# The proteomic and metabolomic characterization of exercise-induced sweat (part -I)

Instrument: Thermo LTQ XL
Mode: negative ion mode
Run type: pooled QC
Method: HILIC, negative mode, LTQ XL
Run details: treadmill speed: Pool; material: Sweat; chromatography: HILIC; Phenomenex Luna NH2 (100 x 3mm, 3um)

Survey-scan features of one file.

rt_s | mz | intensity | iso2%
708 | 134.036 | 2.3e4 | -
714 | 166.015 | 2.3e4 | -
716 | 135.031 | 2.3e4 | -
718 | 186.808 | 2.3e4 | -
720 | 186.803 | 2.2e4 | -
721 | 107.026 | 2.7e4 | -
722 | 135.031 | 2.2e4 | -
724 | 186.792 | 2.2e4 | -
726 | 107.026 | 2.4e4 | -
727 | 136.052 | 2.6e4 | -
727 | 100.961 | 2.2e4 | -
731 | 100.962 | 2.4e4 | -
734 | 115.041 | 2.4e4 | -
741 | 109.041 | 2.4e4 | -
747 | 166.015 | 2.5e4 | -
747 | 186.804 | 2.6e4 | -
757 | 140.987 | 2.8e4 | -
759 | 128.960 | 3.5e4 | -
760 | 186.803 | 2.4e4 | -
764 | 166.016 | 2.4e4 | -
765 | 140.987 | 2.8e4 | -
766 | 115.040 | 2.7e4 | -
769 | 166.016 | 2.6e4 | -
771 | 186.809 | 3.1e4 | -
773 | 128.960 | 2.5e4 | -
779 | 135.030 | 2.2e4 | -
779 | 140.987 | 3.0e4 | -
782 | 166.016 | 2.5e4 | -
784 | 128.960 | 2.3e4 | -
786 | 257.071 | 2.3e4 | -
787 | 140.987 | 3.8e4 | -
789 | 166.015 | 2.4e4 | -
789 | 115.041 | 2.5e4 | -
792 | 166.015 | 2.3e4 | -
793 | 186.799 | 2.3e4 | -
794 | 135.031 | 2.2e4 | -
794 | 115.040 | 2.5e4 | -
796 | 135.030 | 3.2e4 | -
798 | 166.015 | 3.0e4 | -
802 | 140.987 | 2.7e4 | -
804 | 257.070 | 2.5e4 | -
804 | 186.806 | 2.4e4 | -
806 | 257.072 | 3.0e4 | -
807 | 186.801 | 2.6e4 | -
808 | 115.041 | 2.5e4 | -
808 | 128.960 | 2.4e4 | -
809 | 257.070 | 3.4e4 | -
810 | 140.986 | 3.0e4 | -
813 | 128.960 | 2.5e4 | -
813 | 257.070 | 4.2e4 | -
815 | 186.805 | 3.8e4 | -
818 | 257.072 | 3.7e4 | -
819 | 115.041 | 2.3e4 | -
819 | 140.987 | 4.3e4 | -
821 | 257.071 | 3.1e4 | -
822 | 166.015 | 2.4e4 | -
825 | 257.070 | 2.9e4 | -
826 | 186.813 | 2.7e4 | -
829 | 140.986 | 3.6e4 | -
829 | 135.030 | 2.9e4 | -
831 | 166.015 | 2.8e4 | -
836 | 128.960 | 2.6e4 | -
840 | 166.014 | 2.4e4 | -
841 | 140.986 | 3.1e4 | -
844 | 128.960 | 2.6e4 | -
844 | 186.790 | 3.1e4 | -
848 | 166.015 | 2.5e4 | -
849 | 100.961 | 7.7e4 | -
855 | 247.041 | 2.6e4 | -
855 | 128.960 | 4.0e4 | -
857 | 135.031 | 2.1e4 | -
859 | 115.041 | 3.0e4 | -
861 | 247.041 | 2.7e4 | -
864 | 115.040 | 2.3e4 | -
865 | 186.809 | 3.5e4 | -
866 | 166.015 | 3.3e4 | -
867 | 128.960 | 2.7e4 | -
867 | 186.815 | 3.3e4 | -
868 | 115.040 | 2.4e4 | -
868 | 193.054 | 2.4e4 | -
869 | 247.041 | 4.2e4 | -
870 | 166.015 | 2.3e4 | -
870 | 115.040 | 2.7e4 | -
872 | 247.041 | 2.8e4 | -
873 | 193.054 | 2.9e4 | -
874 | 186.827 | 2.4e4 | -
876 | 115.040 | 3.1e4 | -
876 | 186.805 | 2.7e4 | -
879 | 186.800 | 3.6e4 | -
882 | 166.015 | 3.0e4 | -
885 | 128.960 | 2.3e4 | -
887 | 247.041 | 3.1e4 | -
888 | 193.054 | 2.8e4 | -
892 | 186.796 | 3.2e4 | -
894 | 193.054 | 2.8e4 | -
895 | 166.015 | 2.7e4 | -
896 | 247.042 | 3.2e4 | -
896 | 128.960 | 3.3e4 | -
897 | 186.800 | 3.4e4 | -
898 | 247.041 | 3.2e4 | -
899 | 137.010 | 2.8e4 | -
901 | 186.804 | 2.7e4 | -
901 | 247.041 | 2.7e4 | -
904 | 193.054 | 2.9e4 | -
905 | 144.992 | 2.2e4 | -
906 | 128.960 | 3.7e4 | -
907 | 257.070 | 6.3e4 | -
907 | 186.801 | 2.6e4 | -
908 | 247.042 | 3.2e4 | -
908 | 186.807 | 2.7e4 | -
909 | 128.960 | 3.2e4 | -
912 | 166.015 | 3.2e4 | -
914 | 186.800 | 2.7e4 | -
915 | 193.054 | 2.9e4 | -
915 | 247.041 | 2.9e4 | -
916 | 115.040 | 3.2e4 | -
917 | 186.816 | 3.2e4 | -
917 | 186.812 | 3.3e4 | -
917 | 166.015 | 3.1e4 | -
920 | 128.960 | 5.0e4 | -
920 | 186.802 | 4.2e4 | -
921 | 135.030 | 2.5e4 | -
922 | 166.016 | 2.8e4 | -
925 | 186.812 | 3.0e4 | -
927 | 247.041 | 3.6e4 | -
930 | 186.805 | 2.5e4 | -
931 | 247.042 | 2.5e4 | -
932 | 166.015 | 3.6e4 | -
933 | 186.788 | 2.8e4 | -
934 | 186.822 | 3.4e4 | -
935 | 193.054 | 4.1e4 | -
937 | 247.042 | 2.9e4 | -
941 | 186.811 | 3.6e4 | -
941 | 166.015 | 4.2e4 | -
943 | 186.805 | 2.9e4 | -
944 | 247.041 | 3.8e4 | -
948 | 257.071 | 7.3e4 | -
949 | 193.053 | 2.4e4 | -
951 | 166.015 | 3.9e4 | -
951 | 115.040 | 2.5e4 | -
952 | 128.960 | 3.5e4 | -
955 | 186.809 | 3.1e4 | -
958 | 166.015 | 3.8e4 | -
961 | 193.055 | 3.3e4 | -
961 | 144.993 | 2.2e4 | -
964 | 193.054 | 3.1e4 | -
965 | 257.070 | 6.2e4 | -
971 | 257.070 | 6.0e4 | -
973 | 186.803 | 3.4e4 | -
975 | 186.819 | 3.0e4 | -
982 | 193.054 | 3.2e4 | -
984 | 129.056 | 5.4e4 | -
985 | 121.030 | 4.3e4 | -
985 | 186.812 | 3.1e4 | -
987 | 186.775 | 2.3e4 | -
987 | 186.810 | 3.4e4 | -
988 | 193.054 | 3.2e4 | -
989 | 186.812 | 2.6e4 | -
990 | 121.030 | 3.4e4 | -
994 | 186.795 | 3.2e4 | -
995 | 166.015 | 3.5e4 | -
995 | 193.054 | 3.3e4 | -
996 | 247.041 | 2.9e4 | -
998 | 128.960 | 4.4e4 | -
999 | 247.041 | 3.6e4 | -
1000 | 166.015 | 3.7e4 | -
1000 | 193.054 | 2.7e4 | -
1001 | 186.807 | 3.2e4 | -
1003 | 121.030 | 3.6e4 | -
1004 | 186.804 | 2.8e4 | -
1007 | 186.811 | 3.2e4 | -
1008 | 166.015 | 4.0e4 | -
1009 | 128.960 | 3.3e4 | -
1011 | 193.054 | 3.1e4 | -
1014 | 121.030 | 3.5e4 | -
1015 | 137.009 | 2.6e4 | -
1015 | 166.015 | 3.4e4 | -
1015 | 186.815 | 2.9e4 | -
1016 | 193.054 | 2.9e4 | -
1018 | 137.010 | 2.5e4 | -
1022 | 128.960 | 4.4e4 | -
1022 | 193.053 | 2.8e4 | -
1023 | 186.796 | 3.6e4 | -
1026 | 193.053 | 3.0e4 | -
1027 | 121.030 | 3.9e4 | -
1027 | 186.807 | 3.8e4 | -
1028 | 166.015 | 3.5e4 | -
1029 | 137.010 | 2.5e4 | -
1031 | 186.803 | 3.0e4 | -
1035 | 121.030 | 3.3e4 | -
1041 | 121.030 | 3.0e4 | -
1042 | 166.015 | 3.0e4 | -
1045 | 193.054 | 3.4e4 | -
1047 | 121.030 | 3.8e4 | -
1047 | 166.015 | 3.2e4 | -
1050 | 247.042 | 2.6e4 | -
1052 | 193.055 | 3.1e4 | -
1054 | 121.030 | 3.9e4 | -
1054 | 137.010 | 2.3e4 | -
1056 | 166.015 | 2.6e4 | -
1058 | 121.030 | 3.4e4 | -
1059 | 100.961 | 3.7e4 | -
1059 | 193.054 | 3.3e4 | -
1060 | 186.809 | 2.9e4 | -
1063 | 166.015 | 3.7e4 | -
1063 | 137.010 | 2.9e4 | -
1064 | 121.030 | 3.3e4 | -
1070 | 137.010 | 2.3e4 | -
1072 | 193.054 | 2.8e4 | -
1072 | 166.015 | 2.8e4 | -
1073 | 186.804 | 2.6e4 | -
1075 | 100.961 | 4.2e4 | -
1076 | 166.015 | 2.9e4 | -
1077 | 121.030 | 2.9e4 | -
1079 | 166.015 | 2.7e4 | -
1079 | 193.054 | 2.6e4 | -
1081 | 186.793 | 2.7e4 | -
1081 | 128.960 | 4.9e4 | -
1081 | 137.010 | 2.7e4 | -
1089 | 193.055 | 2.6e4 | -
1089 | 121.030 | 2.6e4 | -
1091 | 137.010 | 2.4e4 | -
1094 | 186.797 | 2.3e4 | -
1095 | 128.960 | 3.7e4 | -
1095 | 186.794 | 2.7e4 | -
1098 | 193.054 | 2.9e4 | -
1099 | 100.961 | 4.5e4 | -
1099 | 128.960 | 3.6e4 | -
1101 | 166.016 | 2.9e4 | -
1101 | 121.030 | 3.7e4 | -
1103 | 166.015 | 2.6e4 | -
1105 | 128.960 | 3.9e4 | -
1107 | 166.015 | 2.9e4 | -
1109 | 193.054 | 2.7e4 | -
1110 | 137.010 | 2.5e4 | -
1111 | 128.960 | 3.5e4 | -
1111 | 186.803 | 3.1e4 | -
1115 | 121.030 | 3.4e4 | -
1116 | 186.787 | 3.0e4 | -
1119 | 121.030 | 2.3e4 | -
1121 | 186.810 | 3.0e4 | -
1122 | 193.054 | 2.6e4 | -
1124 | 186.797 | 2.4e4 | -
1125 | 121.030 | 2.7e4 | -
1125 | 137.010 | 2.6e4 | -
1127 | 186.792 | 2.6e4 | -
1129 | 166.016 | 2.6e4 | -
1131 | 193.054 | 3.0e4 | -
1133 | 193.054 | 3.3e4 | -
1137 | 186.793 | 2.9e4 | -
1138 | 186.805 | 4.0e4 | -
1139 | 128.960 | 4.5e4 | -
1140 | 137.010 | 2.4e4 | -
1146 | 193.054 | 3.1e4 | -
1146 | 137.010 | 3.0e4 | -
1147 | 166.015 | 2.5e4 | -
1148 | 121.030 | 3.4e4 | -
1151 | 193.055 | 4.2e4 | -
1154 | 193.054 | 2.9e4 | -
1156 | 121.030 | 2.7e4 | -
1156 | 144.992 | 2.7e4 | -
1167 | 121.030 | 3.6e4 | -
1168 | 193.054 | 3.9e4 | -
1171 | 186.787 | 2.2e4 | -
1179 | 121.030 | 3.4e4 | -
1180 | 193.054 | 3.0e4 | -
1181 | 186.800 | 2.7e4 | -
1183 | 121.030 | 2.7e4 | -
1184 | 186.806 | 2.9e4 | -
1185 | 166.015 | 2.4e4 | -
1185 | 100.961 | 3.6e4 | -
1188 | 128.960 | 4.6e4 | -
1188 | 193.054 | 4.0e4 | -
1188 | 121.030 | 3.1e4 | -
1190 | 166.016 | 2.9e4 | -
1193 | 186.799 | 2.8e4 | -
1195 | 193.054 | 3.0e4 | -
1195 | 121.030 | 2.7e4 | -
1202 | 144.992 | 2.9e4 | -
1202 | 186.812 | 2.8e4 | -
1205 | 121.030 | 3.5e4 | -
1209 | 193.054 | 2.8e4 | -
1212 | 186.793 | 2.7e4 | -
1213 | 186.798 | 2.6e4 | -
1215 | 186.804 | 3.5e4 | -
1219 | 137.010 | 2.3e4 | -
1219 | 186.807 | 2.8e4 | -
1220 | 100.961 | 4.2e4 | -
1221 | 193.055 | 3.5e4 | -
1223 | 186.795 | 2.4e4 | -
1223 | 137.010 | 2.5e4 | -
1231 | 121.030 | 2.9e4 | -
1233 | 100.961 | 4.1e4 | -
1234 | 193.054 | 3.1e4 | -
1235 | 166.015 | 2.5e4 | -
1236 | 121.030 | 3.0e4 | -
1238 | 186.798 | 2.9e4 | -
1239 | 137.010 | 2.8e4 | -
1246 | 186.797 | 3.1e4 | -
1247 | 193.055 | 2.2e4 | -
1249 | 121.030 | 2.6e4 | -
1254 | 137.009 | 3.7e4 | -
1257 | 128.960 | 4.6e4 | -
1257 | 186.807 | 2.8e4 | -
1259 | 166.015 | 2.4e4 | -
1262 | 186.804 | 3.0e4 | -
1264 | 193.055 | 3.1e4 | -
1268 | 186.809 | 3.0e4 | -
1270 | 186.817 | 2.4e4 | -
1271 | 121.030 | 3.0e4 | -
1276 | 193.054 | 3.1e4 | -
1279 | 144.992 | 2.2e4 | -
1280 | 121.030 | 2.9e4 | -
1283 | 193.055 | 2.7e4 | -
1286 | 121.030 | 2.5e4 | -
